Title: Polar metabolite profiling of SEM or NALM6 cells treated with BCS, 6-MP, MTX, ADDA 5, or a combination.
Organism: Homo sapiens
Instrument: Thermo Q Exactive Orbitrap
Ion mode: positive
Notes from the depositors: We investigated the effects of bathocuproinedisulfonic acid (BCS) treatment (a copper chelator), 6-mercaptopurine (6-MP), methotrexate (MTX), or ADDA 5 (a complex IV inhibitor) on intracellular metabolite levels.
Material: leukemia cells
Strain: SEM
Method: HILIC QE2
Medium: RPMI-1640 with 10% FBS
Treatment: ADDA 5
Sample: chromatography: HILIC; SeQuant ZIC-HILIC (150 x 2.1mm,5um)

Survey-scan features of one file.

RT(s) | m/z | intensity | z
478 | 232.081 | 3.6e6 | 1
479 | 168.077 | 2.1e6 | 1
479 | 173.056 | 1.9e6 | -
481 | 249.108 | 9.6e6 | 1
481 | 525.146 | 6.9e6 | 1
481 | 351.043 | 2.9e6 | 1
482 | 329.061 | 8.0e6 | 1
482 | 261.108 | 3.0e6 | 1
482 | 162.076 | 1.7e6 | 1
482 | 245.076 | 1.3e6 | 1
482 | 234.097 | 1.3e6 | -
484 | 166.053 | 1.0e7 | 1
484 | 172.060 | 1.6e6 | 1
484 | 417.113 | 1.2e6 | 1
485 | 256.045 | 2.1e6 | 1
485 | 149.027 | 1.5e6 | -
487 | 172.067 | 1.8e6 | -
490 | 225.048 | 3.3e6 | 1
490 | 121.040 | 2.8e6 | 1
490 | 214.071 | 1.7e6 | 1
491 | 203.066 | 9.2e7 | 1
491 | 185.056 | 5.7e7 | 1
491 | 167.045 | 3.1e7 | 1
491 | 137.035 | 2.8e7 | 1
491 | 139.050 | 2.8e6 | -
491 | 123.055 | 1.7e6 | -
491 | 204.086 | 1.5e6 | 1
493 | 155.045 | 6.9e6 | 1
493 | 187.071 | 4.9e6 | 1
493 | 271.092 | 1.4e6 | 1
494 | 235.092 | 5.1e6 | 1
496 | 178.071 | 5.4e6 | 1
496 | 247.057 | 4.0e6 | 1
497 | 323.012 | 6.7e6 | 1
497 | 319.005 | 3.8e6 | 1
497 | 236.076 | 1.5e6 | 1
498 | 217.082 | 9.7e6 | 1
500 | 192.050 | 7.6e7 | 1
503 | 359.071 | 3.0e6 | 1
506 | 202.035 | 2.2e7 | 1
507 | 277.102 | 1.6e6 | 1
507 | 410.082 | 1.2e6 | 1
509 | 257.076 | 6.7e6 | 1
509 | 319.076 | 5.0e6 | 1
510 | 304.066 | 5.5e6 | 1
510 | 166.071 | 1.7e6 | -
512 | 165.087 | 1.9e7 | 1
512 | 219.097 | 1.3e7 | 1
512 | 201.087 | 3.4e6 | 1
512 | 263.087 | 3.0e6 | 1
512 | 148.060 | 2.4e6 | -
512 | 264.071 | 1.5e6 | -
512 | 208.081 | 1.3e6 | -
513 | 294.081 | 4.0e6 | 1
513 | 232.042 | 3.1e6 | 1
513 | 322.076 | 2.7e6 | 1
513 | 238.092 | 2.3e6 | 1
513 | 214.032 | 1.4e6 | -
515 | 293.097 | 4.6e6 | 1
515 | 194.066 | 2.7e6 | 1
515 | 147.029 | 2.1e6 | -
515 | 220.081 | 1.5e6 | -
515 | 266.086 | 1.4e6 | -
515 | 206.066 | 1.2e6 | -
516 | 212.095 | 1.3e7 | 1
516 | 174.040 | 7.1e6 | 1
516 | 711.068 | 3.1e6 | -
517 | 713.065 | 3.9e6 | -
517 | 715.062 | 3.0e6 | -
517 | 338.049 | 2.1e6 | -
517 | 717.059 | 1.7e6 | -
517 | 132.076 | 1.7e6 | -
517 | 340.046 | 1.6e6 | -
517 | 709.071 | 1.5e6 | -
517 | 446.053 | 1.4e6 | -
517 | 444.056 | 1.2e6 | -
519 | 203.066 | 1.1e8 | 1
519 | 185.056 | 3.4e7 | 1
519 | 120.065 | 2.5e7 | 1
519 | 167.045 | 1.2e7 | 1
519 | 125.076 | 1.1e7 | -
519 | 74.060 | 2.4e6 | -
519 | 107.065 | 2.2e6 | -
519 | 143.045 | 1.2e6 | -
520 | 132.065 | 1.1e8 | 1
520 | 233.076 | 1.9e7 | 1
520 | 215.066 | 7.7e6 | 1
520 | 133.069 | 6.8e6 | 1
520 | 225.048 | 4.2e6 | 1
520 | 86.060 | 4.1e6 | 1
520 | 197.056 | 1.8e6 | -
520 | 78.067 | 1.5e6 | -
520 | 122.096 | 1.1e6 | -
525 | 441.162 | 2.5e7 | 1
525 | 132.076 | 7.0e6 | 1
528 | 258.109 | 1.7e8 | 1
529 | 118.079 | 2.4e6 | -
529 | 184.073 | 1.6e6 | -
529 | 296.097 | 1.4e6 | -
532 | 156.077 | 6.3e6 | 1
532 | 90.055 | 1.3e6 | -
534 | 94.062 | 3.0e6 | -
535 | 334.124 | 1.4e6 | 1
537 | 430.108 | 7.8e6 | 1
537 | 367.037 | 4.5e6 | 1
538 | 345.056 | 1.4e7 | 1
538 | 268.102 | 2.3e6 | -
538 | 323.094 | 1.9e6 | -
540 | 170.058 | 9.7e6 | 1
540 | 348.069 | 2.2e6 | 1
541 | 104.107 | 6.4e6 | -
542 | 84.044 | 8.0e6 | -
542 | 146.092 | 2.2e6 | -
545 | 664.115 | 1.2e7 | 1
545 | 249.108 | 7.9e6 | 1
545 | 130.043 | 1.2e6 | -
547 | 101.071 | 7.2e6 | -
548 | 147.081 | 1.6e6 | -
550 | 126.022 | 7.2e6 | 1
550 | 201.050 | 1.7e6 | 1
551 | 130.050 | 3.8e8 | 1
551 | 147.076 | 3.4e8 | 1
551 | 84.044 | 2.6e7 | 1
551 | 131.053 | 2.2e7 | 1
551 | 171.076 | 9.0e6 | 1
551 | 148.073 | 2.6e6 | 1
551 | 102.055 | 2.3e6 | -
554 | 147.070 | 2.5e6 | -
554 | 130.045 | 2.4e6 | -
554 | 171.149 | 2.4e6 | -
554 | 147.071 | 2.2e6 | -
554 | 130.046 | 2.2e6 | -
554 | 131.047 | 1.5e6 | -
554 | 219.061 | 1.2e6 | -
556 | 232.081 | 2.9e6 | -
557 | 233.076 | 9.5e6 | 1
557 | 209.077 | 1.4e6 | -
559 | 177.039 | 6.4e6 | 1
560 | 360.060 | 1.4e6 | -
561 | 361.056 | 5.9e6 | 1
561 | 141.018 | 2.0e6 | -
561 | 194.066 | 1.3e6 | -
561 | 95.013 | 1.1e6 | -
563 | 263.087 | 6.1e7 | 1
563 | 133.061 | 6.1e7 | 1
563 | 245.076 | 8.9e6 | 1
563 | 87.055 | 6.9e6 | 1
563 | 116.034 | 3.3e6 | -
563 | 322.076 | 2.6e6 | -
563 | 215.066 | 1.8e6 | 1
563 | 129.018 | 1.5e6 | 1
563 | 88.039 | 1.1e6 | -
564 | 336.090 | 3.1e6 | 1
564 | 166.071 | 1.6e6 | -
564 | 291.081 | 1.4e6 | -
564 | 227.066 | 1.3e6 | -
564 | 199.021 | 1.2e6 | -
566 | 333.085 | 2.3e7 | 1
566 | 191.066 | 7.7e6 | 1
566 | 347.071 | 7.5e6 | 1
566 | 329.061 | 5.8e6 | 1
566 | 106.050 | 5.5e6 | -
566 | 257.076 | 5.0e6 | 1
566 | 383.038 | 3.7e6 | -
566 | 321.092 | 3.0e6 | 1
566 | 276.071 | 2.5e6 | -
566 | 303.081 | 2.0e6 | 1
566 | 210.061 | 1.9e6 | -
566 | 104.070 | 1.5e6 | -
566 | 188.055 | 1.5e6 | -
566 | 239.066 | 1.5e6 | -
566 | 339.102 | 1.3e6 | 1
567 | 294.081 | 7.9e6 | 1
567 | 250.092 | 5.6e6 | 1
567 | 224.076 | 2.1e6 | -
567 | 231.061 | 1.7e6 | -
567 | 290.098 | 1.4e6 | 1
567 | 185.056 | 1.3e6 | -
569 | 391.097 | 1.3e6 | 1
570 | 252.107 | 1.3e6 | -
572 | 118.086 | 2.7e6 | -
572 | 302.097 | 1.6e6 | 1
573 | 136.064 | 1.2e6 | -
575 | 102.055 | 1.8e7 | 1
575 | 149.064 | 1.4e7 | 1
575 | 154.074 | 3.2e6 | -
575 | 131.034 | 1.3e6 | -
576 | 148.060 | 2.4e8 | 1
576 | 84.044 | 2.3e7 | 1
576 | 144.065 | 2.1e6 | 1
578 | 162.076 | 1.3e7 | 1
578 | 180.087 | 3.8e6 | 1
579 | 148.055 | 1.5e6 | -
580 | 125.000 | 5.6e6 | -
580 | 98.984 | 1.5e6 | -
582 | 184.073 | 7.1e8 | 1
582 | 367.138 | 4.3e7 | 1
582 | 399.143 | 5.9e6 | 1
582 | 185.070 | 2.6e6 | -
583 | 206.055 | 3.3e6 | -
585 | 262.050 | 6.8e6 | 1
585 | 220.081 | 1.5e6 | 1
586 | 350.071 | 1.7e6 | 1
589 | 263.087 | 8.9e6 | 1
589 | 134.045 | 4.5e6 | 1
589 | 688.133 | 3.8e6 | 1
589 | 139.055 | 1.2e6 | -
589 | 88.039 | 1.2e6 | -
594 | 505.069 | 6.7e7 | 1
594 | 508.072 | 9.6e6 | 1
594 | 527.051 | 1.5e6 | 1
594 | 306.074 | 1.3e6 | 1
595 | 419.081 | 2.1e6 | 1
597 | 329.061 | 2.6e6 | 1
597 | 173.021 | 1.9e6 | -
597 | 261.071 | 1.3e6 | 1
598 | 321.092 | 1.0e7 | 1
598 | 98.984 | 1.6e6 | -
599 | 477.080 | 1.9e7 | 1
599 | 196.060 | 2.6e6 | 1
599 | 131.118 | 2.2e6 | 1
601 | 130.050 | 1.3e7 | -
601 | 275.087 | 5.7e6 | 1
601 | 459.070 | 5.4e6 | -
602 | 250.092 | 9.8e6 | 1
602 | 120.065 | 4.8e6 | -
605 | 428.036 | 4.2e6 | 1
610 | 120.065 | 7.8e6 | -
611 | 320.108 | 5.3e6 | 1
611 | 230.066 | 1.8e6 | 1
611 | 204.086 | 1.7e6 | -
611 | 138.055 | 1.1e6 | -
613 | 166.071 | 2.7e8 | 1
613 | 130.050 | 1.6e7 | -
613 | 608.088 | 3.7e6 | 1
614 | 177.087 | 1.4e6 | -
617 | 102.055 | 3.7e6 | -
617 | 294.081 | 1.6e6 | 1
618 | 293.097 | 1.2e7 | 1
618 | 451.119 | 1.5e6 | 1
621 | 210.061 | 8.8e6 | 1
621 | 192.050 | 7.6e6 | 1
621 | 191.066 | 5.1e6 | 1
621 | 174.040 | 2.4e6 | -
621 | 231.097 | 1.9e6 | 1
623 | 233.026 | 3.6e6 | 1
623 | 329.061 | 2.9e6 | 1
623 | 322.076 | 1.7e6 | 1
623 | 266.086 | 1.1e6 | 1
624 | 350.071 | 4.6e6 | 1
624 | 390.063 | 1.8e6 | -
626 | 291.082 | 4.1e6 | 1
626 | 296.097 | 1.9e6 | 1
626 | 332.060 | 1.8e6 | 1
627 | 244.045 | 1.8e6 | 1
629 | 204.050 | 5.1e6 | 1
630 | 231.011 | 6.3e6 | 1
633 | 314.107 | 2.5e6 | 1
635 | 337.087 | 1.8e6 | 1
636 | 263.123 | 4.4e6 | 1
638 | 139.123 | 1.4e6 | -
638 | 371.129 | 1.1e6 | 1
644 | 95.060 | 1.4e6 | -
645 | 339.103 | 1.3e6 | 1
650 | 369.053 | 4.2e6 | 1
650 | 531.157 | 1.1e6 | 1
651 | 347.071 | 9.8e6 | 1
651 | 329.061 | 1.4e6 | 1
654 | 489.084 | 1.6e6 | 1
657 | 377.082 | 1.6e6 | 1
658 | 391.097 | 3.9e6 | 1
660 | 261.071 | 1.3e6 | 1
661 | 340.087 | 9.0e6 | 1
661 | 448.119 | 2.0e6 | 1
664 | 210.061 | 1.2e7 | 1
664 | 313.066 | 1.9e6 | 1
664 | 304.066 | 1.3e6 | 1
666 | 166.071 | 1.0e7 | -
666 | 570.998 | 2.5e6 | 1
667 | 508.002 | 2.0e7 | 1
667 | 737.993 | 3.7e6 | 1
667 | 405.008 | 2.7e6 | 1
667 | 226.055 | 1.9e6 | 1
669 | 529.971 | 8.5e6 | 1
670 | 365.082 | 1.5e7 | 1
670 | 136.062 | 2.2e6 | -
672 | 231.011 | 2.8e6 | 1
680 | 134.045 | 3.5e6 | 1
680 | 177.051 | 3.2e6 | 1
680 | 199.032 | 1.8e6 | 1
685 | 247.056 | 3.6e6 | 1
688 | 277.102 | 1.5e6 | 1
691 | 305.097 | 3.8e6 | 1
691 | 327.079 | 2.3e6 | 1
694 | 190.035 | 2.5e6 | -
694 | 225.071 | 1.8e6 | -
695 | 229.045 | 3.3e6 | 1
697 | 208.045 | 1.6e6 | -
700 | 162.076 | 2.7e6 | -
703 | 377.082 | 1.5e6 | 1
704 | 236.124 | 1.6e6 | 1
704 | 346.087 | 1.2e6 | 1
706 | 166.071 | 3.6e6 | -
706 | 216.050 | 2.1e6 | 1
706 | 260.040 | 1.3e6 | 1
709 | 364.098 | 1.5e7 | 1
710 | 347.071 | 8.8e6 | 1
710 | 247.056 | 4.4e6 | 1
715 | 307.076 | 3.4e6 | 1
715 | 123.040 | 2.0e6 | 1
715 | 164.067 | 1.1e6 | 1
718 | 180.087 | 9.5e6 | 1
718 | 162.076 | 8.1e6 | 1
718 | 366.066 | 5.1e6 | 1
719 | 322.076 | 3.2e6 | 1
733 | 484.975 | 2.9e6 | 1
733 | 613.124 | 2.3e6 | 1
734 | 364.098 | 5.9e6 | 1
734 | 506.943 | 1.4e6 | 1
740 | 307.076 | 1.7e6 | 1
746 | 363.066 | 2.3e6 | 1
752 | 483.991 | 1.2e6 | 1
761 | 306.092 | 1.2e6 | 1
764 | 171.149 | 2.0e6 | -
793 | 523.998 | 1.2e6 | 1
793 | 345.044 | 1.1e6 | 1
795 | 408.113 | 3.0e6 | 1
796 | 363.055 | 2.9e6 | 1
798 | 385.037 | 1.9e6 | 1
801 | 347.071 | 1.2e6 | 1
805 | 520.104 | 1.5e6 | 1
835 | 171.149 | 2.1e6 | -
838 | 322.076 | 1.2e7 | 1
838 | 344.058 | 1.1e7 | 1
838 | 367.134 | 2.4e6 | 1
838 | 304.066 | 2.0e6 | 1
838 | 665.127 | 2.0e6 | 1
839 | 360.032 | 1.2e6 | 1
845 | 155.127 | 2.3e6 | -
848 | 137.103 | 1.6e6 | -
850 | 155.127 | 2.5e6 | -
881 | 175.119 | 5.3e7 | 1
881 | 101.071 | 1.6e6 | -
882 | 185.127 | 1.8e7 | 1
890 | 171.149 | 2.2e6 | -
986 | 74.096 | 1.4e6 | -
1000 | 146.165 | 1.2e6 | -
1006 | 176.103 | 4.1e6 | -
1015 | 176.103 | 4.7e6 | 1
1017 | 146.165 | 1.3e6 | -
1051 | 163.071 | 1.5e6 | 1
1053 | 146.165 | 1.3e6 | -
1066 | 165.087 | 1.5e7 | 1
1066 | 171.149 | 2.1e6 | -
1068 | 128.953 | 1.9e6 | -
1073 | 171.149 | 2.1e6 | -
1102 | 171.149 | 2.1e6 | -
1108 | 171.149 | 2.4e6 | -
1108 | 146.165 | 1.8e6 | -
1111 | 130.957 | 2.0e6 | -
1114 | 128.948 | 2.8e6 | -
1120 | 129.957 | 6.0e6 | -
1121 | 826.737 | 1.5e6 | 1
1123 | 632.846 | 3.9e6 | -
1123 | 420.866 | 3.4e6 | -
1123 | 130.958 | 3.4e6 | -
1123 | 548.865 | 3.3e6 | 1
1123 | 128.957 | 3.0e6 | -
1123 | 884.792 | 2.3e6 | -
1123 | 354.894 | 2.3e6 | -
1123 | 236.921 | 1.9e6 | -
1123 | 466.841 | 1.9e6 | -
1123 | 519.839 | 1.4e6 | -
1124 | 446.845 | 4.5e7 | 1
1124 | 486.838 | 2.5e7 | 1
1124 | 424.863 | 1.3e7 | 1
1124 | 592.802 | 9.4e6 | -
1124 | 570.846 | 7.4e6 | -
1124 | 654.828 | 5.8e6 | 1
1124 | 486.864 | 5.6e6 | 1
1124 | 698.791 | 4.4e6 | 1
1124 | 716.828 | 3.7e6 | -
1124 | 720.773 | 3.1e6 | -
1124 | 800.810 | 2.2e6 | 1
1124 | 804.757 | 1.9e6 | -
1124 | 605.791 | 1.6e6 | -
1124 | 435.854 | 1.3e6 | -
1124 | 694.846 | 1.2e6 | -
1124 | 864.782 | 1.2e6 | -
1126 | 128.953 | 4.9e8 | -
1126 | 274.910 | 1.5e8 | 1
1126 | 340.881 | 9.9e7 | 1
1126 | 380.873 | 6.5e7 | 1
1126 | 168.946 | 3.8e7 | -
1126 | 552.810 | 2.2e7 | 1
1126 | 318.899 | 1.3e7 | 1
1126 | 402.881 | 1.2e7 | 1
1126 | 508.846 | 8.4e6 | 1
1126 | 530.828 | 7.2e6 | 1
1126 | 614.809 | 6.7e6 | -
